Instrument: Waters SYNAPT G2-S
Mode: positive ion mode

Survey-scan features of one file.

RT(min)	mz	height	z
4.50	118.087	1.2e2	-
4.50	153.911	1.1e2	-
4.51	156.041	3.2e2	-
4.51	141.002	2.0e2	-
4.51	98.983	1.5e2	-
4.51	177.947	1.2e2	-
4.52	158.002	2.5e2	-
4.52	130.008	1.5e2	-
4.52	125.107	1.0e2	-
4.52	137.964	2.6e2	-
4.52	126.988	1.3e2	-
4.54	122.061	1.2e2	-
4.55	104.009	3.7e2	-
4.55	197.127	2.8e2	-
4.55	97.960	1.4e2	-
4.55	114.964	2.5e2	-
4.55	392.811	1.9e2	-
4.55	428.034	1.4e2	-
4.55	190.935	3.5e2	-
4.55	183.111	2.7e2	-
4.55	182.964	2.4e2	-
4.55	115.965	1.3e2	-
4.57	136.930	4.2e2	-
4.57	192.940	1.6e2	-
4.57	250.955	1.1e2	-
4.57	213.891	9.7e1	-
4.57	145.035	8.8e1	-
4.57	192.949	3.2e2	-
4.57	131.951	2.3e2	-
4.57	218.926	1.8e2	-
4.57	219.898	1.4e2	-
4.57	173.867	1.2e2	-
4.58	209.981	1.6e2	-
4.58	201.864	9.9e1	-
4.58	179.927	8.7e1	-
4.58	222.958	2.5e2	-
4.58	194.935	2.2e2	-
4.58	163.038	1.3e2	-
4.58	122.097	9.6e1	-
4.59	100.957	4.2e2	-
